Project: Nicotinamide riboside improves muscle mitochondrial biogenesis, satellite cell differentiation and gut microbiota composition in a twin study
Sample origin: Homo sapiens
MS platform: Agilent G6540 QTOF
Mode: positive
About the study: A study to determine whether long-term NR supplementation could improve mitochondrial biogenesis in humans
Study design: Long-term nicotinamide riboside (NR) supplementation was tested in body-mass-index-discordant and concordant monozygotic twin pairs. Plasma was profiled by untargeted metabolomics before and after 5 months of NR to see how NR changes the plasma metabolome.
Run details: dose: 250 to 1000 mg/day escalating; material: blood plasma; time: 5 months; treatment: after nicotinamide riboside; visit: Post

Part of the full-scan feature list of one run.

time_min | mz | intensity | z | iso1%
12.04 | 528.423 | 4.5e2 | - | -
12.05 | 167.117 | 6.2e2 | - | -
12.05 | 256.174 | 5.9e2 | - | -
12.05 | 218.080 | 5.9e2 | - | -
12.05 | 107.070 | 4.6e2 | - | -
12.05 | 182.140 | 3.8e2 | - | -
12.06 | 496.341 | 6.1e2 | - | -
12.06 | 223.218 | 5.6e2 | - | -
12.06 | 185.164 | 5.3e2 | - | -
12.06 | 240.199 | 5.3e2 | - | -
12.06 | 268.226 | 4.9e2 | - | -
12.06 | 150.077 | 4.7e2 | - | -
12.06 | 256.225 | 4.5e2 | - | -
12.06 | 279.160 | 4.3e2 | - | -
12.07 | 378.322 | 8.0e2 | - | -
12.07 | 484.401 | 7.3e2 | - | -
12.07 | 665.461 | 5.4e2 | - | -
12.07 | 208.167 | 4.2e2 | - | -
12.08 | 227.173 | 1.9e3 | - | -
12.08 | 429.342 | 6.7e2 | - | -
12.08 | 601.469 | 6.5e2 | - | -
12.08 | 124.039 | 5.7e2 | - | -
12.08 | 347.312 | 4.7e2 | - | -
12.08 | 394.314 | 4.5e2 | - | -
12.09 | 337.326 | 8.5e2 | - | -
12.09 | 178.123 | 7.4e2 | - | -
12.09 | 396.357 | 6.1e2 | - | -
12.09 | 295.221 | 4.7e2 | - | -
12.09 | 340.294 | 4.2e2 | - | -
12.09 | 306.278 | 4.0e2 | - | -
12.10 | 193.142 | 7.2e2 | - | -
12.10 | 393.321 | 5.4e2 | - | -
12.10 | 528.430 | 4.8e2 | - | -
12.10 | 127.085 | 4.4e2 | - | -
12.10 | 163.130 | 4.1e2 | - | -
12.11 | 193.145 | 5.6e2 | - | -
12.11 | 369.347 | 5.4e2 | - | -
12.11 | 318.027 | 4.5e2 | - | -
12.12 | 256.263 | 5.3e2 | - | -
12.13 | 121.087 | 7.3e2 | - | -
12.13 | 223.989 | 6.3e2 | - | -
12.13 | 240.084 | 5.9e2 | - | -
12.13 | 111.055 | 5.6e2 | - | -
12.13 | 283.282 | 4.8e2 | - | -
12.13 | 208.134 | 4.1e2 | - | -
12.13 | 198.160 | 3.8e2 | - | -
12.14 | 228.231 | 7.2e2 | - | -
12.14 | 169.089 | 4.9e2 | - | -
12.14 | 356.077 | 4.5e2 | - | -
12.14 | 188.127 | 4.1e2 | - | -
12.15 | 272.257 | 6.4e2 | - | -
12.15 | 226.121 | 5.7e2 | - | -
12.15 | 453.344 | 5.1e2 | - | -
12.15 | 89.060 | 5.0e2 | - | -
12.15 | 256.179 | 4.4e2 | - | -
12.15 | 185.163 | 4.3e2 | - | -
12.15 | 211.170 | 3.9e2 | - | -
12.16 | 392.344 | 4.8e2 | - | -
12.16 | 563.465 | 4.0e2 | - | -
12.16 | 340.258 | 3.9e2 | - | -
12.17 | 385.351 | 8.1e2 | - | -
12.17 | 199.180 | 6.3e2 | - | -
12.17 | 211.143 | 6.2e2 | - | -
12.17 | 365.344 | 6.0e2 | - | -
12.17 | 542.428 | 4.0e2 | - | -
12.17 | 382.335 | 4.0e2 | - | -
12.18 | 262.254 | 7.9e2 | - | -
12.18 | 237.234 | 6.6e2 | - | -
12.18 | 170.127 | 5.9e2 | - | -
12.18 | 225.126 | 4.8e2 | - | -
12.18 | 349.292 | 4.2e2 | - | -
12.19 | 300.202 | 6.4e2 | - | -
12.19 | 410.345 | 5.4e2 | - | -
12.19 | 109.100 | 4.2e2 | - | -
12.19 | 200.129 | 4.1e2 | - | -
12.19 | 172.956 | 3.8e2 | - | -
12.20 | 347.315 | 5.3e2 | - | -
12.20 | 251.154 | 5.0e2 | - | -
12.20 | 520.337 | 4.1e2 | - | -
12.21 | 239.210 | 3.9e2 | - | -
12.22 | 111.091 | 6.3e2 | - | -
12.22 | 226.123 | 5.9e2 | - | -
12.22 | 183.105 | 5.1e2 | - | -
12.22 | 359.096 | 3.8e2 | - | -
12.22 | 165.091 | 3.8e2 | - | -
12.23 | 200.165 | 6.0e2 | - | -
12.24 | 133.076 | 8.1e2 | - | -
12.24 | 290.284 | 7.0e2 | - | -
12.24 | 277.202 | 7.0e2 | - | -
12.24 | 356.318 | 5.0e2 | - | -
12.24 | 454.371 | 5.0e2 | - | -
12.25 | 223.217 | 8.9e2 | - | -
12.25 | 156.137 | 6.8e2 | - | -
12.25 | 337.322 | 5.9e2 | - | -
12.25 | 306.279 | 4.7e2 | - | -
12.25 | 294.213 | 4.5e2 | - | -
12.26 | 498.400 | 5.8e2 | - | -
12.26 | 115.086 | 5.1e2 | - | -
12.26 | 169.132 | 4.9e2 | - | -
12.27 | 672.530 | 7.2e2 | - | -
